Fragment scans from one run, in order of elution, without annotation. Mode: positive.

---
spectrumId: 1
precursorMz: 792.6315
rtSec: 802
productMz: [130.084,131.111,149.134,213.162,243.172,263.090,287.159,303.040,337.113,365.218,375.249,529.336,607.403,789.620]
I: [60,90,73,59,62,59,80,75,100,67,67,60,92,63]

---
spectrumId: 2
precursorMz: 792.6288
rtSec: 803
productMz: [97.024,129.101,176.068,215.128,287.105,316.186,331.201,357.151,551.336,621.482,736.367,789.515,790.045,790.601]
I: [57,68,49,47,48,47,50,57,50,50,54,50,57,100]

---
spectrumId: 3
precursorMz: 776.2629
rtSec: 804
productMz: [167.058,223.064,225.042,285.009,297.082,299.062,300.063,355.070,356.072,357.067,359.029,371.103,429.088,445.125]
I: [9,31,17,19,10,50,16,100,31,13,44,26,14,9]

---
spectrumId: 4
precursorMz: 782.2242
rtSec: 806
productMz: [223.065,287.006,299.064,300.062,301.062,355.072,356.071,357.066,358.069,359.030,361.029,362.025,373.098,431.083]
I: [38,27,60,30,42,57,73,100,44,32,51,32,28,24]

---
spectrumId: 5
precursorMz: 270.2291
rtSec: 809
productMz: [98.061,126.090,134.973,140.109,141.090,167.118,168.103,169.089,207.153,208.151,224.129,225.160,226.148,230.145]
I: [7,12,4,19,4,12,51,14,21,6,10,100,32,7]

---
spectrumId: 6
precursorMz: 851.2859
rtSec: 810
productMz: [223.066,225.043,285.008,299.063,355.070,356.070,357.077,359.024,361.026,371.101,372.101,429.095,445.120,792.604]
I: [43,20,37,57,100,51,18,47,19,38,23,45,17,33]

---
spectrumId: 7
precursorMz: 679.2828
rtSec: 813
productMz: [274.127,337.110,338.107,365.136,366.142,495.270,497.269,519.426,551.327,552.329,553.339,607.394,608.382,663.450]
I: [8,42,13,100,20,35,10,8,35,12,13,29,11,19]

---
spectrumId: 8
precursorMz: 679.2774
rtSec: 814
productMz: [113.062,337.104,338.104,365.136,366.134,367.167,439.206,495.263,496.260,551.330,552.369,607.383,663.457,677.423]
I: [7,45,9,100,15,7,8,17,12,17,6,20,7,11]

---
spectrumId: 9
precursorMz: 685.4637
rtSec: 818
productMz: [150.051,167.053,221.084,225.044,227.028,239.093,299.063,341.015,355.070,356.072,357.061,359.028,360.027,429.095]
I: [12,24,18,41,16,31,17,21,25,13,19,100,16,21]

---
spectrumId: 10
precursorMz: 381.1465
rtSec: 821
productMz: [126.091,151.060,151.144,169.093,178.093,179.091,234.111,248.096,262.138,291.173,292.175,295.202,336.231,379.160]
I: [50,37,34,33,30,34,67,40,30,100,50,39,46,33]

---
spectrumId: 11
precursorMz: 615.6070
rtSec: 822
productMz: [147.083,189.162,191.187,215.978,237.152,282.318,291.156,337.107,338.125,502.335,541.312,559.139,613.453,613.537]
I: [38,49,43,43,39,44,40,100,38,44,40,38,61,52]

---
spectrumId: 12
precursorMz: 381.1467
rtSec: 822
productMz: [112.075,168.100,236.132,261.170,279.175,291.175,292.171,309.181,322.211,336.223,378.085,379.204,379.263,379.328]
I: [40,34,26,28,52,100,43,38,33,80,32,29,32,29]

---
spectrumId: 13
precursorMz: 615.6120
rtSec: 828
productMz: [139.073,155.106,197.108,209.954,255.121,255.234,365.127,371.244,430.966,436.983,446.220,555.457,559.549,560.518]
I: [51,65,58,58,69,52,89,54,52,48,50,59,49,100]

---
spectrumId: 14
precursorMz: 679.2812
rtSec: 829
productMz: [259.057,337.102,338.105,365.133,366.135,367.140,495.260,551.319,552.337,607.375,608.403,642.463,664.457,677.436]
I: [5,30,11,100,18,8,7,16,5,8,7,5,6,8]

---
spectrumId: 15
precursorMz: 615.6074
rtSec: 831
productMz: [109.027,132.105,176.069,195.096,278.186,299.115,349.925,359.267,430.169,484.274,559.171,559.519,581.213,613.509]
I: [73,61,47,46,40,48,44,46,43,44,49,100,50,43]

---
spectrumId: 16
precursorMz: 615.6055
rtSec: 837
productMz: [124.011,132.988,140.906,179.186,182.187,200.865,213.977,251.034,259.056,294.221,331.123,370.244,436.963,613.524]
I: [56,52,67,50,66,48,60,100,57,53,48,48,63,65]

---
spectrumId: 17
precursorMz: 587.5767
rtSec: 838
productMz: [101.072,107.044,129.010,171.114,175.032,248.199,253.140,263.116,319.053,469.366,470.332,527.292,544.951,585.518]
I: [89,89,93,81,86,81,79,94,72,100,80,93,77,98]

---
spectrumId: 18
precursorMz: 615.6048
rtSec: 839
productMz: [138.906,151.071,179.107,209.072,216.921,226.950,242.159,249.004,340.979,355.015,415.381,455.287,559.515,612.501]
I: [50,58,55,87,66,100,57,51,56,49,59,58,68,49]

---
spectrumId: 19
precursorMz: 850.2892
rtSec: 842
productMz: [167.054,223.064,225.043,285.010,299.060,300.063,355.069,356.071,357.071,359.030,371.104,373.080,429.090,430.089]
I: [13,28,11,16,40,14,100,28,26,20,21,14,19,12]

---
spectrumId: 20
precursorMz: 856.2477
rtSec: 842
productMz: [216.919,223.062,226.956,231.195,299.060,300.058,301.051,302.060,355.067,356.070,357.073,358.070,359.026,361.023]
I: [40,40,37,35,37,36,38,35,66,57,100,53,54,54]

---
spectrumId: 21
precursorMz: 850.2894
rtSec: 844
productMz: [216.923,223.062,226.953,285.010,299.065,300.059,355.070,356.065,357.079,359.028,371.104,372.106,415.045,429.088]
I: [13,21,12,23,34,15,100,52,14,49,23,21,12,28]

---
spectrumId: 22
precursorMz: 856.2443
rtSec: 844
productMz: [216.926,225.057,225.078,226.949,285.011,300.066,301.062,352.901,356.068,357.061,358.072,361.034,497.123,853.124]
I: [53,44,41,80,45,42,72,43,86,100,73,41,41,41]

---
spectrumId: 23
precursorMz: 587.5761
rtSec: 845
productMz: [135.036,138.065,147.001,158.966,175.036,190.053,206.891,216.924,226.980,251.031,266.981,493.331,529.458,585.439]
I: [38,37,66,40,43,53,47,100,47,50,40,35,37,38]

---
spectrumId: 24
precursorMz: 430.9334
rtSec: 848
productMz: [107.970,139.058,158.964,226.949,227.965,251.031,265.111,303.074,365.009,366.163,391.282,429.250,429.269,429.308]
I: [5,6,100,43,6,6,6,7,5,5,6,7,9,12]

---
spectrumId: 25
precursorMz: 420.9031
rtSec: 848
productMz: [97.099,158.964,178.946,205.110,211.134,216.922,217.078,218.921,226.951,294.071,296.082,333.141,403.241,419.295]
I: [9,62,6,8,7,100,7,16,55,9,6,7,12,9]

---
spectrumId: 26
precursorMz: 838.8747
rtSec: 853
productMz: [158.964,226.951,227.952,294.941,362.926,363.931,430.913,431.917,498.900,566.885,702.869]
I: [8,100,4,12,39,3,31,2,9,4,2]

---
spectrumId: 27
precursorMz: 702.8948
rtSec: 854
productMz: [158.964,226.951,294.937,362.925,430.914]
I: [17,100,4,14,4]

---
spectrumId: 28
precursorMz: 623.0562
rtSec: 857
productMz: [289.940,331.954,351.960,353.951,393.970,413.976,415.968,455.987,475.993,477.993,540.007,541.011,558.015,559.018]
I: [8,8,16,9,21,20,11,20,20,42,100,13,43,7]

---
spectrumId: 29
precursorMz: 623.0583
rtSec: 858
productMz: [289.942,329.956,331.957,351.959,393.972,413.973,415.973,455.985,457.983,475.993,477.989,540.005,541.003,558.017]
I: [11,10,12,15,27,16,20,25,13,19,31,100,11,54]

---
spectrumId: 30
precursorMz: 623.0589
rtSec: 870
productMz: [289.944,290.929,331.951,351.962,393.970,395.965,413.973,415.974,455.985,475.995,477.990,540.005,541.008,558.017]
I: [9,6,10,9,22,7,16,15,27,27,52,100,15,38]

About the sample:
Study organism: Colostethus panamansis
Mass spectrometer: maXis
Run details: extract: ethyl acetate; setting: ventral skin; medium: R2A broth
Project: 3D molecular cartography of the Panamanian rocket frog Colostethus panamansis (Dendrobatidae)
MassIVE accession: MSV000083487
